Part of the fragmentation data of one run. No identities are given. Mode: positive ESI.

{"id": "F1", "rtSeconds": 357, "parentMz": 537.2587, "peaks": [[353.1979, 6], [461.2047, 8], [507.2494, 11], [509.2524, 6], [537.2585, 100]]}

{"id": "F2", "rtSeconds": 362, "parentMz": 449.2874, "peaks": [[117.0723, 3], [123.0795, 3], [127.0347, 3], [142.0809, 3], [155.1047, 4], [156.0792, 4], [193.0919, 3], [199.0896, 4], [215.0916, 3], [222.1378, 2], [337.1581, 4], [384.2203, 3], [447.2861, 3], [449.2874, 100]]}

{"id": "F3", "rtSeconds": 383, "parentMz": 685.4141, "peaks": [[472.2762, 10], [572.3298, 9], [573.3326, 5], [683.4468, 6], [685.4138, 100]]}

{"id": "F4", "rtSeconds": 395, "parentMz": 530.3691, "peaks": [[119.0486, 5], [121.0639, 16], [133.0856, 9], [147.0828, 10], [165.0906, 14], [166.0943, 5], [172.0988, 6], [209.1187, 5], [210.1115, 5], [233.1897, 12], [254.0988, 5], [277.2130, 7], [315.1779, 24], [316.1812, 7], [427.3052, 41], [428.3085, 9], [429.3131, 6], [530.3685, 100]]}

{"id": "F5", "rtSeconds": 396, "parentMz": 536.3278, "peaks": [[163.1146, 5], [183.0972, 5], [198.0819, 5], [423.1963, 5], [424.2037, 7], [449.2836, 11], [450.2902, 6], [536.3285, 100]]}

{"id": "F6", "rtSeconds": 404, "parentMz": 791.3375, "peaks": [[234.1114, 10], [235.1088, 3], [347.1933, 5], [352.0496, 5], [353.0571, 3], [354.0455, 6], [365.2056, 3], [449.1318, 3], [474.2641, 3], [490.2519, 4], [581.1893, 3], [676.2524, 37], [677.2603, 14], [678.2549, 32], [679.2599, 16], [689.2838, 4], [789.3385, 85], [791.3391, 100]]}

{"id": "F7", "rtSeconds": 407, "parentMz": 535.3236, "peaks": [[125.0221, 3], [155.0663, 3], [213.0770, 4], [239.0840, 3], [337.1007, 5], [533.3256, 3], [535.3240, 100]]}

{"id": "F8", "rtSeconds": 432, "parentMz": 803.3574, "peaks": [[184.1339, 11], [234.1083, 7], [297.2206, 6], [347.1952, 5], [690.2744, 29], [691.2791, 14], [692.2695, 22], [693.2795, 5], [784.3666, 8], [803.3566, 100]]}

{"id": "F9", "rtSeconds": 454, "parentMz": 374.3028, "peaks": [[195.1240, 8], [224.0396, 100], [225.0449, 22], [226.0301, 11], [251.0819, 7], [256.0123, 6], [257.0193, 57], [258.0244, 12], [259.0156, 15], [374.3027, 100]]}

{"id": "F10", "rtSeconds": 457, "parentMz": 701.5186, "peaks": [[396.0559, 3], [397.0591, 1], [701.5177, 100]]}

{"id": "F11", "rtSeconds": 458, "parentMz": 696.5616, "peaks": [[101.0605, 48], [115.1104, 100], [137.0975, 52], [157.1053, 34], [171.1147, 52], [187.1443, 35], [193.1533, 32], [195.1415, 62], [225.1852, 47], [241.1629, 32], [247.1734, 49], [251.1991, 52], [423.3268, 39], [455.3474, 82], [456.3544, 63], [487.3836, 55], [488.3846, 40], [519.4075, 36]]}

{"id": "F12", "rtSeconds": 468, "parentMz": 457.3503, "peaks": [[262.1267, 3], [457.3503, 100]]}

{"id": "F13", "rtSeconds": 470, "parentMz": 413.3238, "peaks": [[157.1007, 6], [175.1133, 5], [411.3322, 3], [413.3237, 100]]}

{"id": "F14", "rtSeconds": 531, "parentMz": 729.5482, "peaks": [[517.2565, 3], [729.5465, 100]]}

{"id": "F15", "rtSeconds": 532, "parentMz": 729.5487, "peaks": [[728.7011, 1], [729.4066, 1], [729.5474, 100]]}

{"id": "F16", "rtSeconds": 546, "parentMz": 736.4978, "peaks": [[200.1641, 11], [201.1656, 6], [734.5416, 7], [736.4962, 100]]}

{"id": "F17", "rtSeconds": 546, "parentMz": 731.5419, "peaks": [[156.1382, 10], [200.1649, 100], [201.1700, 29], [714.5162, 13], [716.5056, 5], [729.5547, 36], [731.5478, 32]]}

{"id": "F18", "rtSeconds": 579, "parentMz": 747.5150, "peaks": [[160.0820, 5], [216.1419, 100], [217.1420, 12], [218.1387, 3], [233.1821, 2], [313.2741, 2], [743.5154, 3], [744.5153, 5], [747.5157, 4]]}

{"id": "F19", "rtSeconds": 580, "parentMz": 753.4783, "peaks": [[216.1426, 15], [217.1443, 13], [218.1380, 22], [537.3351, 29], [538.3456, 23], [563.3512, 38], [564.3558, 9], [750.5219, 15], [753.4756, 100]]}

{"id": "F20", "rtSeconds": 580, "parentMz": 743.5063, "peaks": [[216.1418, 100], [217.1427, 7], [741.5003, 3], [743.5047, 16]]}

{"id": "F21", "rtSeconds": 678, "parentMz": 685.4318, "peaks": [[685.3619, 4], [685.4325, 100], [685.5165, 6]]}

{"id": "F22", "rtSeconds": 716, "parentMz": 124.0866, "peaks": [[107.0722, 5], [124.0862, 100]]}

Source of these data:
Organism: Cyanobacteria
Mass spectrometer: maXis
Title: Cyanobacteria Plate 32 33 34
